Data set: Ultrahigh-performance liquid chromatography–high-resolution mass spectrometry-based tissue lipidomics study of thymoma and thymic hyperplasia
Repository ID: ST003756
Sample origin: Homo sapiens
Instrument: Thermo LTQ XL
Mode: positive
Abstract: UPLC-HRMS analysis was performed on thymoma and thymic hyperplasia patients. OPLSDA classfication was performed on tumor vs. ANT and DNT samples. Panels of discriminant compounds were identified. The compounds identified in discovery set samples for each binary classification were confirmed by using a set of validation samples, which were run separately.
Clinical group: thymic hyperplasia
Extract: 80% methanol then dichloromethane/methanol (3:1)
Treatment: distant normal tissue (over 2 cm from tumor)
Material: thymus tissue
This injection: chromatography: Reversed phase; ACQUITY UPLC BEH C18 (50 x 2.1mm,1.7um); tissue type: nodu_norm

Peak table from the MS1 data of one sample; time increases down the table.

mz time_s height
856.748 1003 2.0e4
955.848 1003 1.9e4
873.648 1003 1.8e4
794.625 1003 1.6e4
218.446 1003 1.5e4
224.950 1003 1.5e4
899.658 1003 1.3e4
965.869 1003 1.2e4
899.944 1003 1.2e4
882.757 1003 1.2e4
198.653 1003 1.2e4
913.792 1003 1.2e4
618.158 1003 1.1e4
221.411 1003 9.7e3
218.320 1003 9.1e3
867.683 1003 8.0e3
241.470 1003 7.9e3
196.845 1003 7.0e3
198.665 1003 6.4e3
221.539 1003 5.9e3
432.236 1003 4.2e3
196.766 1004 3.4e4
872.538 1004 1.4e4
956.863 1004 1.2e4
939.806 1004 1.1e4
899.018 1004 9.1e3
899.039 1004 8.6e3
881.759 1004 7.8e3
942.807 1004 7.3e3
388.340 1004 6.3e3
599.465 1004 5.2e3
903.736 1005 5.1e4
893.696 1005 3.3e4
872.705 1005 3.0e4
898.718 1005 2.7e4
283.741 1005 2.6e4
100.313 1005 2.2e4
855.742 1005 1.1e4
794.745 1005 1.0e4
265.195 1005 7.1e3
531.349 1005 5.6e3
196.683 1005 5.2e3
231.116 1006 1.2e4
901.852 1006 7.7e3
173.201 1006 6.0e3
910.783 1006 4.4e3
151.096 1007 5.5e3
836.749 1008 1.1e4
158.964 1008 4.2e3
103.130 1008 2.6e4
113.070 1008 6.0e3
114.065 1008 5.2e3
709.513 1008 4.2e3
318.942 1008 4.1e3
834.785 1008 3.7e3
244.190 1008 3.0e3
214.089 1009 1.6e4
110.059 1009 7.4e3
812.759 1009 7.2e3
464.371 1009 5.3e3
924.839 1009 4.5e3
734.736 1009 4.1e3
105.759 1009 3.7e3
123.091 1009 2.7e3
105.648 1010 1.3e4
839.707 1010 7.8e3
865.722 1010 7.0e3
102.129 1010 5.2e3
945.725 1010 4.4e3
172.133 1010 4.1e3
224.956 1010 3.1e3
889.780 1010 2.9e3
778.690 1010 2.7e3
268.075 1010 2.4e3
102.757 1011 4.0e4
912.798 1011 3.5e4
102.869 1011 2.3e4
940.829 1011 1.8e4
813.693 1011 6.1e3
891.738 1011 5.2e3
994.325 1011 3.9e3
118.122 1011 3.8e3
178.037 1011 3.7e3
100.075 1011 3.2e3
881.695 1011 2.9e3
167.154 1011 2.8e3
324.216 1012 6.0e4
105.872 1012 1.4e4
130.158 1012 1.3e4
929.752 1012 9.5e3
955.836 1012 7.7e3
223.148 1012 5.6e3
143.154 1012 5.3e3
955.768 1012 4.1e3
359.010 1012 2.8e3
172.152 1012 2.6e3
111.055 1012 2.3e3
436.341 1013 4.9e4
221.060 1013 2.3e4
708.508 1013 7.2e3
134.986 1013 6.7e3
126.054 1013 4.6e3
250.971 1013 4.2e3
924.771 1013 4.0e3
122.096 1013 3.5e3
1004.861 1013 2.5e3
826.774 1014 7.4e3
516.423 1014 5.2e3
176.106 1014 3.1e3
283.018 1014 2.5e3
852.792 1016 2.3e4
901.884 1017 2.4e4
901.716 1017 2.3e4
901.576 1017 5.9e3
904.842 1018 3.3e4
273.493 1018 2.6e4
874.950 1018 1.6e4
903.866 1018 1.6e4
957.863 1018 1.5e4
848.829 1018 1.5e4
848.694 1018 1.1e4
907.759 1018 1.1e4
601.443 1018 5.0e3
196.762 1019 4.8e4
225.203 1019 2.9e4
218.950 1019 2.5e4
901.724 1019 2.2e4
921.726 1019 1.9e4
198.663 1019 1.8e4
225.453 1019 1.7e4
874.547 1019 1.3e4
196.842 1019 1.2e4
874.532 1019 1.2e4
901.068 1019 1.1e4
984.890 1019 9.8e3
196.683 1019 9.4e3
315.376 1019 9.1e3
875.574 1019 9.1e3
222.043 1019 8.8e3
222.038 1019 7.9e3
827.708 1019 7.4e3
601.428 1019 6.4e3
902.783 1020 5.3e4
880.741 1020 4.6e4
218.699 1020 4.4e4
283.741 1020 3.8e4
198.661 1020 3.0e4
849.747 1020 2.6e4
901.893 1020 2.3e4
904.797 1020 2.1e4
794.638 1020 1.8e4
823.782 1020 1.7e4
875.644 1020 1.6e4
221.915 1020 1.2e4
218.824 1020 1.1e4
212.195 1020 1.0e4
1142.282 1020 1.0e4
874.519 1020 9.9e3
944.823 1020 9.5e3
900.570 1020 9.1e3
858.759 1020 8.6e3
190.784 1020 8.5e3
603.479 1020 7.6e3
487.038 1020 7.2e3
212.149 1020 7.0e3
198.671 1020 7.0e3
215.410 1020 5.4e3
102.981 1021 5.3e4
900.743 1021 4.6e4
196.764 1021 3.8e4
103.092 1021 2.1e4
875.902 1021 2.0e4
429.259 1021 1.7e4
100.537 1021 1.6e4
874.492 1021 1.6e4
928.788 1021 1.5e4
875.617 1021 1.4e4
965.828 1021 1.3e4
958.878 1021 1.2e4
929.868 1021 1.0e4
601.485 1021 1.0e4
875.122 1021 9.1e3
241.459 1021 8.7e3
875.982 1021 7.2e3
755.479 1021 6.8e3
359.370 1021 6.8e3
198.645 1021 6.0e3
956.861 1022 2.4e4
198.666 1022 1.4e4
856.774 1022 1.2e4
857.774 1022 1.1e4
601.463 1022 8.9e3
958.867 1022 8.7e3
884.770 1022 6.4e3
794.659 1022 5.3e3
232.210 1022 4.9e3
905.751 1023 5.8e4
895.712 1023 2.8e4
198.654 1023 9.3e3
818.722 1023 6.1e3
918.808 1023 5.0e3
198.743 1023 4.4e3
853.723 1024 1.5e4
869.698 1024 7.6e3
783.725 1024 6.7e3
104.114 1024 7.2e3
870.753 1024 5.2e3
378.999 1025 7.8e3
187.126 1025 4.3e3
980.860 1026 2.5e4
978.843 1026 1.3e4
897.771 1026 6.2e3
893.820 1026 4.2e3
942.844 1027 2.6e4
325.219 1027 8.5e3
464.371 1027 4.6e3
416.372 1027 4.3e3
272.937 1027 4.1e3
806.757 1027 3.8e3
121.126 1027 3.1e3
883.712 1027 2.9e3
131.117 1027 2.8e3
101.871 1028 7.8e3
867.738 1028 7.0e3
841.722 1028 6.0e3
893.753 1028 5.9e3
267.982 1028 5.9e3
768.704 1028 4.3e3
123.091 1028 3.7e3
228.195 1028 3.7e3
815.709 1028 2.9e3
436.340 1029 4.7e4
709.513 1029 5.0e3
940.828 1029 4.4e3
352.247 1029 4.1e3
478.291 1029 3.8e3
793.708 1029 3.2e3
596.596 1029 3.1e3
324.216 1030 6.5e4
829.723 1030 1.2e4
880.831 1030 1.2e4
143.154 1030 6.3e3
845.696 1030 5.9e3
141.113 1030 5.6e3
852.834 1030 4.2e3
781.707 1030 3.4e3
130.122 1030 2.2e3
134.986 1031 5.7e3
250.972 1031 5.3e3
867.818 1031 4.1e3
180.101 1031 3.2e3
172.152 1031 2.7e3
203.052 1032 2.2e3
908.791 1033 5.8e3
794.645 1034 8.2e3
946.869 1034 4.9e3
103.316 1035 4.0e4
100.761 1035 1.3e4
934.874 1035 7.7e3
198.666 1035 6.1e3
219.203 1036 2.5e4
273.493 1036 1.9e4
877.716 1036 1.7e4
225.707 1036 1.7e4
198.662 1036 1.4e4
219.454 1036 1.4e4
881.823 1036 1.3e4
877.901 1036 1.2e4
877.937 1036 1.2e4
225.957 1036 1.0e4
877.922 1036 1.0e4
965.843 1036 9.9e3
877.093 1036 9.6e3
859.775 1036 8.4e3
885.786 1036 7.7e3
917.819 1036 6.9e3
196.688 1036 6.3e3
318.299 1036 5.8e3
877.480 1036 5.6e3
603.483 1036 3.4e3
881.753 1037 6.7e4
103.540 1037 6.4e4
196.768 1037 3.0e4
877.728 1037 2.6e4
906.857 1037 2.3e4
906.813 1037 1.4e4
794.631 1037 1.2e4
618.137 1037 9.9e3
226.209 1037 9.3e3
824.799 1037 8.7e3
986.906 1037 7.9e3
196.848 1037 7.8e3
198.665 1037 7.5e3
603.501 1037 6.7e3
212.699 1037 6.5e3
222.419 1037 6.3e3
487.038 1037 5.5e3
604.505 1037 4.7e3
524.440 1037 4.5e3
194.060 1037 4.5e3
907.767 1038 4.5e4
897.728 1038 2.6e4
198.660 1038 2.2e4
902.908 1038 1.9e4
923.742 1038 1.8e4
946.839 1038 9.2e3
933.783 1038 8.5e3
196.765 1038 8.1e3
267.982 1038 6.9e3
855.739 1039 2.3e4
858.789 1039 1.9e4
520.337 1039 8.4e3
871.713 1039 7.3e3
860.770 1039 6.9e3
724.525 1040 2.3e4
1128.925 1040 2.0e4
927.817 1040 1.5e4
750.541 1040 1.3e4
832.774 1040 1.0e4
784.751 1040 8.8e3
885.808 1040 8.4e3
198.652 1040 7.9e3
780.705 1040 5.8e3
241.456 1040 4.2e3
186.043 1040 4.2e3
914.812 1040 5.5e3
178.036 1040 3.6e3
196.769 1041 1.1e4
982.876 1042 8.1e3
942.844 1042 5.5e3
888.821 1042 2.8e3
726.541 1043 2.9e4
970.876 1043 3.4e3
830.727 1043 3.3e3
769.708 1043 2.7e3
146.173 1043 2.3e3
944.860 1044 2.3e4
834.788 1044 7.7e3
808.772 1044 3.9e3
870.757 1044 3.6e3
895.768 1044 3.6e3
869.755 1044 3.5e3
117.146 1044 3.4e3
879.736 1044 3.3e3
819.724 1044 2.7e3
301.140 1044 2.2e3
852.755 1045 6.2e3
121.126 1045 6.1e3
873.728 1046 5.0e3
981.867 1046 4.2e3
903.793 1046 3.1e3
936.893 1046 2.8e3
572.486 1046 2.4e3
857.754 1047 2.2e4
504.306 1047 6.6e3
943.848 1047 3.6e3
836.808 1047 3.2e3
362.150 1047 2.3e3
204.123 1047 2.2e3
109.075 1047 2.1e3
213.203 1048 2.4e3
100.650 1049 6.3e4
880.800 1049 3.6e3
714.541 1049 2.7e3
114.054 1049 2.4e3
103.429 1050 4.6e4
103.541 1050 2.7e4
904.794 1050 1.4e4
984.890 1050 1.4e4
106.544 1050 9.7e3
904.929 1050 7.6e3
904.773 1050 6.6e3
530.322 1050 4.8e3
106.655 1050 3.0e3
368.424 1050 2.7e3
925.758 1051 9.2e3
935.799 1051 8.1e3
226.461 1051 3.3e3
951.773 1051 3.2e3
100.762 1052 6.6e4
103.764 1052 4.2e4
881.814 1052 7.7e3
879.850 1052 5.2e3
226.211 1052 4.9e3
1156.956 1052 4.6e3
618.102 1052 3.9e3
180.080 1052 2.5e3
909.784 1053 3.4e4
883.770 1053 1.8e4
100.873 1053 1.6e4
860.804 1053 9.9e3
906.811 1053 8.6e3
909.853 1053 8.0e3
794.637 1053 5.0e3
429.239 1053 4.6e3
899.743 1053 4.6e3
879.776 1053 3.8e3
965.783 1053 3.5e3
989.926 1053 3.3e3
1104.922 1053 3.2e3
